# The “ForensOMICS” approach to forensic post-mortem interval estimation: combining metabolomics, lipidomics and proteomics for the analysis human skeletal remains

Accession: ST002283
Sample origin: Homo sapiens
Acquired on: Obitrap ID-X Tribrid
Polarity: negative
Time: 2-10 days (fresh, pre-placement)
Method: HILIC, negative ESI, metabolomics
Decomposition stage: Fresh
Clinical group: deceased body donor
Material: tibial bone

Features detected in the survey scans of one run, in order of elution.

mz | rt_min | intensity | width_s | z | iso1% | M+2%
762.455 | 9.39 | 4.1e4 | 27 | 1 | 61 | 56
1034.736 | 9.39 | 3.7e4 | 4 | - | - | -
862.662 | 9.39 | 3.6e4 | 6 | - | - | -
1117.620 | 9.39 | 3.6e4 | 5 | 1 | 91 | -
1003.774 | 9.41 | 1.1e5 | 45 | - | - | -
939.749 | 9.41 | 3.4e4 | 15 | - | - | -
856.685 | 9.41 | 2.9e4 | 3 | - | - | -
881.666 | 9.42 | 8.4e4 | 11 | 1 | 45 | -
1020.775 | 9.42 | 4.2e4 | 10 | - | - | -
611.382 | 9.42 | 3.2e4 | 36 | - | - | -
508.348 | 9.42 | 8.3e4 | 29 | - | - | -
368.245 | 9.42 | 6.3e4 | 36 | - | - | -
648.369 | 9.42 | 6.1e4 | 31 | - | - | -
439.282 | 9.42 | 5.2e4 | 9 | - | - | -
377.299 | 9.42 | 3.4e4 | 31 | - | - | -
504.863 | 9.43 | 7.7e4 | 16 | - | - | -
508.874 | 9.44 | 1.5e5 | 29 | - | - | -
481.329 | 9.44 | 1.2e5 | 29 | 1 | 33 | -
867.643 | 9.44 | 8.7e4 | 10 | 1 | 60 | 52
830.669 | 9.44 | 4.8e4 | 5 | - | - | -
875.684 | 9.44 | 4.1e4 | 5 | 1 | 67 | -
673.392 | 9.44 | 3.9e4 | 27 | - | - | -
438.872 | 9.44 | 3.4e4 | 19 | - | - | -
780.823 | 9.44 | 3.2e4 | 21 | - | - | -
520.908 | 9.46 | 1.1e5 | 28 | - | - | -
1019.770 | 9.46 | 8.4e4 | 10 | - | - | -
919.597 | 9.46 | 4.2e4 | 25 | - | - | -
650.866 | 9.46 | 9.1e4 | 22 | - | - | -
442.892 | 9.46 | 6.7e4 | 25 | - | - | -
498.846 | 9.46 | 3.6e4 | 25 | - | - | -
430.926 | 9.46 | 3.5e4 | 28 | - | - | -
446.261 | 9.46 | 3.4e4 | 13 | - | - | -
727.387 | 9.46 | 3.4e4 | 10 | - | - | -
969.695 | 9.46 | 3.1e4 | 6 | - | - | -
582.878 | 9.47 | 1.4e5 | 27 | - | - | -
718.853 | 9.47 | 3.9e4 | 17 | - | - | -
1043.772 | 9.48 | 8.7e4 | 35 | 1 | 64 | -
436.875 | 9.48 | 8.0e4 | 24 | - | - | -
374.905 | 9.48 | 7.8e4 | 14 | - | - | -
1011.766 | 9.48 | 6.8e4 | 14 | - | - | -
712.836 | 9.48 | 5.6e4 | 14 | - | - | -
572.850 | 9.48 | 5.2e4 | 17 | - | - | -
696.612 | 9.48 | 5.2e4 | 5 | 1 | 58 | -
877.552 | 9.48 | 4.8e4 | 15 | - | - | -
675.389 | 9.48 | 4.5e4 | 28 | - | - | -
492.897 | 9.48 | 4.0e4 | 15 | - | - | -
566.833 | 9.48 | 3.6e4 | 14 | - | - | -
634.820 | 9.48 | 3.3e4 | 15 | - | - | -
578.866 | 9.48 | 3.2e4 | 24 | - | - | -
588.895 | 9.49 | 6.8e4 | 17 | - | - | -
956.646 | 9.49 | 5.2e4 | 41 | - | - | -
510.879 | 9.51 | 5.4e4 | 16 | - | - | -
819.669 | 9.51 | 2.9e4 | 3 | - | - | -
965.764 | 9.52 | 1.0e5 | 13 | 1 | 74 | -
644.849 | 9.52 | 8.6e4 | 14 | - | - | -
1154.711 | 9.52 | 8.4e4 | 5 | 1 | 77 | 25
740.638 | 9.52 | 7.3e4 | 5 | 1 | 39 | -
727.618 | 9.52 | 6.8e4 | 5 | 1 | 47 | -
630.557 | 9.52 | 6.8e4 | 5 | 1 | 50 | 39
1075.759 | 9.52 | 4.8e4 | 11 | - | - | -
723.611 | 9.52 | 4.5e4 | 5 | - | - | -
824.612 | 9.52 | 3.7e4 | 11 | - | - | -
379.920 | 9.52 | 3.2e4 | 32 | - | - | -
694.537 | 9.52 | 3.2e4 | 6 | - | - | -
625.448 | 9.52 | 3.2e4 | 22 | - | - | -
1008.709 | 9.53 | 1.2e5 | 5 | 1 | 67 | 44
874.696 | 9.53 | 9.7e4 | 5 | 1 | 53 | -
778.615 | 9.53 | 5.8e4 | 5 | 1 | 58 | -
657.576 | 9.53 | 5.0e4 | 3 | - | - | -
1067.733 | 9.53 | 3.7e4 | 21 | - | - | -
1101.775 | 9.53 | 3.6e4 | 9 | - | - | -
570.844 | 9.53 | 3.3e4 | 32 | - | - | -
907.680 | 9.53 | 3.3e4 | 6 | - | - | -
1076.694 | 9.53 | 3.3e4 | 5 | - | - | -
1078.696 | 9.53 | 3.0e4 | 3 | - | - | -
1026.765 | 9.54 | 1.1e5 | 34 | - | - | -
910.656 | 9.55 | 7.1e4 | 4 | - | - | -
749.629 | 9.55 | 6.0e4 | 6 | - | - | -
483.326 | 9.55 | 5.4e4 | 26 | - | - | -
1148.695 | 9.55 | 4.7e4 | 5 | 1 | 50 | -
506.860 | 9.55 | 3.2e4 | 11 | - | - | -
832.643 | 9.56 | 6.0e4 | 4 | - | - | -
627.558 | 9.56 | 3.3e4 | 3 | - | - | -
920.676 | 9.57 | 1.3e5 | 9 | - | - | -
674.583 | 9.57 | 5.6e4 | 5 | - | - | -
919.672 | 9.58 | 1.3e5 | 7 | - | - | -
746.589 | 9.58 | 1.2e5 | 5 | 1 | 52 | -
693.620 | 9.58 | 1.1e5 | 8 | - | - | -
662.607 | 9.58 | 7.1e4 | 4 | 1 | 56 | -
359.261 | 9.58 | 5.5e4 | 5 | - | - | -
698.584 | 9.58 | 3.3e4 | 3 | - | - | -
356.922 | 9.58 | 3.3e4 | 104 | - | - | -
969.752 | 9.59 | 1.6e5 | 20 | - | - | -
576.861 | 9.59 | 1.3e5 | 27 | - | - | -
708.612 | 9.59 | 1.2e5 | 3 | 1 | 51 | -
847.686 | 9.59 | 1.1e5 | 5 | 1 | 49 | -
368.888 | 9.59 | 1.0e5 | 28 | - | - | -
755.544 | 9.59 | 1.0e5 | 28 | 1 | 52 | -
792.578 | 9.59 | 7.7e4 | 3 | 1 | 59 | -
798.592 | 9.59 | 6.0e4 | 14 | - | - | -
1063.759 | 9.59 | 5.1e4 | 10 | - | - | -
1022.792 | 9.59 | 4.3e4 | 11 | - | - | -
878.554 | 9.59 | 3.9e4 | 8 | - | - | -
1012.767 | 9.59 | 3.8e4 | 18 | - | - | -
649.371 | 9.59 | 3.6e4 | 32 | - | - | -
717.613 | 9.59 | 3.5e4 | 10 | - | - | -
833.451 | 9.59 | 3.2e4 | 3 | - | - | -
920.597 | 9.59 | 3.1e4 | 15 | 1 | 82 | -
700.444 | 9.59 | 3.0e4 | 3 | - | - | -
700.411 | 9.59 | 3.0e4 | 12 | - | - | -
633.341 | 9.59 | 2.9e4 | 15 | - | - | -
636.591 | 9.60 | 4.7e4 | 5 | - | - | -
672.571 | 9.61 | 4.4e4 | 3 | - | - | -
682.595 | 9.62 | 1.3e5 | 6 | 1 | 45 | -
970.757 | 9.62 | 7.9e4 | 14 | - | - | -
638.831 | 9.62 | 4.2e4 | 15 | - | - | -
1064.762 | 9.62 | 3.7e4 | 16 | - | - | -
704.618 | 9.63 | 1.2e5 | 9 | 1 | 46 | -
720.572 | 9.63 | 9.4e4 | 6 | 1 | 39 | -
714.623 | 9.63 | 5.9e4 | 5 | 1 | 37 | -
997.779 | 9.64 | 6.7e4 | 14 | - | - | -
955.636 | 9.64 | 3.1e4 | 5 | - | - | -
1019.799 | 9.65 | 8.1e4 | 13 | - | - | -
852.610 | 9.65 | 6.2e4 | 6 | - | - | -
866.855 | 9.65 | 6.2e4 | 6 | - | - | -
867.869 | 9.65 | 3.5e4 | 4 | - | - | -
1131.636 | 9.66 | 7.3e4 | 8 | - | - | -
911.654 | 9.66 | 6.7e4 | 5 | 1 | 44 | -
730.525 | 9.66 | 5.7e4 | 5 | 1 | 42 | -
1193.606 | 9.66 | 5.0e4 | 8 | 1 | 81 | -
979.617 | 9.66 | 3.0e4 | 5 | - | - | -
793.654 | 9.67 | 1.1e5 | 5 | - | - | -
876.678 | 9.67 | 1.1e5 | 6 | - | - | -
794.657 | 9.67 | 9.7e4 | 4 | 1 | 21 | -
985.633 | 9.67 | 9.4e4 | 7 | 1 | 50 | 48
1021.788 | 9.67 | 7.6e4 | 17 | - | - | -
943.650 | 9.67 | 5.2e4 | 5 | - | - | -
839.659 | 9.67 | 3.9e4 | 4 | - | - | -
1012.649 | 9.67 | 3.0e4 | 5 | - | - | -
872.680 | 9.68 | 1.4e5 | 5 | 1 | 60 | 22
1005.735 | 9.68 | 5.8e4 | 14 | 1 | 96 | -
1047.765 | 9.68 | 5.7e4 | 7 | - | - | -
944.661 | 9.68 | 5.6e4 | 5 | - | - | -
898.699 | 9.68 | 3.3e4 | 7 | 1 | 56 | -
1007.619 | 9.68 | 3.1e4 | 4 | 1 | 88 | -
1125.619 | 9.69 | 1.1e5 | 7 | 1 | 66 | -
973.665 | 9.69 | 8.6e4 | 6 | 1 | 86 | 35
1132.639 | 9.69 | 4.7e4 | 6 | - | - | -
819.670 | 9.69 | 4.3e4 | 5 | - | - | -
1121.608 | 9.69 | 3.4e4 | 7 | - | - | -
971.759 | 9.69 | 3.1e4 | 20 | - | - | -
583.213 | 9.69 | 3.0e4 | 11 | - | - | -
1053.621 | 9.70 | 5.0e4 | 6 | 1 | 54 | -
832.450 | 9.70 | 3.1e4 | 18 | - | - | -
883.599 | 9.71 | 3.8e4 | 25 | - | - | -
891.689 | 9.71 | 3.1e4 | 10 | 1 | 68 | -
771.636 | 9.73 | 1.1e5 | 5 | 1 | 52 | -
1029.789 | 9.73 | 5.4e4 | 37 | - | - | -
839.618 | 9.74 | 3.1e4 | 10 | - | - | -
657.521 | 9.75 | 6.0e4 | 4 | 1 | 54 | -
685.541 | 9.75 | 3.4e4 | 4 | - | - | -
1027.775 | 9.76 | 1.1e5 | 43 | - | - | -
713.413 | 9.76 | 8.3e4 | 67 | - | - | -
1006.797 | 9.76 | 6.7e4 | 13 | - | - | -
531.371 | 9.76 | 3.6e4 | 20 | - | - | -
718.610 | 9.76 | 3.4e4 | 4 | - | - | -
682.508 | 9.76 | 3.3e4 | 6 | - | - | -
1017.751 | 9.77 | 1.1e5 | 14 | 1 | 63 | -
980.724 | 9.77 | 8.1e4 | 20 | - | - | -
801.585 | 9.77 | 3.6e4 | 4 | - | - | -
667.549 | 9.77 | 3.6e4 | 6 | - | - | -
758.463 | 9.77 | 3.1e4 | 26 | - | - | -
917.705 | 9.78 | 9.9e4 | 9 | 1 | 60 | -
711.557 | 9.78 | 7.7e4 | 5 | 1 | 44 | -
909.680 | 9.78 | 3.1e4 | 7 | - | - | -
759.522 | 9.79 | 8.8e4 | 69 | - | - | -
780.565 | 9.80 | 8.4e4 | 9 | - | - | -
681.506 | 9.80 | 6.0e4 | 10 | - | - | -
588.895 | 9.80 | 5.6e4 | 15 | - | - | -
712.836 | 9.80 | 5.3e4 | 12 | - | - | -
578.866 | 9.80 | 3.5e4 | 12 | - | - | -
1020.773 | 9.80 | 3.4e4 | 3 | - | - | -
754.654 | 9.81 | 1.3e5 | 5 | 1 | 49 | -
1005.792 | 9.81 | 1.1e5 | 13 | - | - | -
983.767 | 9.81 | 9.3e4 | 4 | 1 | 69 | -
644.849 | 9.81 | 7.8e4 | 13 | - | - | -
650.866 | 9.81 | 7.4e4 | 14 | - | - | -
1028.780 | 9.81 | 6.7e4 | 38 | - | - | -
572.850 | 9.81 | 6.1e4 | 9 | - | - | -
939.719 | 9.81 | 6.0e4 | 10 | 1 | 74 | 63
744.625 | 9.81 | 5.2e4 | 4 | 1 | 64 | -
510.879 | 9.81 | 4.9e4 | 11 | - | - | -
1032.752 | 9.81 | 4.9e4 | 5 | 1 | 91 | -
878.555 | 9.81 | 3.0e4 | 10 | 1 | 83 | -
796.594 | 9.82 | 1.2e5 | 9 | - | - | -
582.878 | 9.82 | 1.2e5 | 16 | - | - | -
374.905 | 9.82 | 8.1e4 | 13 | - | - | -
1077.776 | 9.82 | 4.5e4 | 14 | 1 | 70 | -
919.597 | 9.82 | 3.9e4 | 18 | - | - | -
498.846 | 9.82 | 3.9e4 | 12 | - | - | -
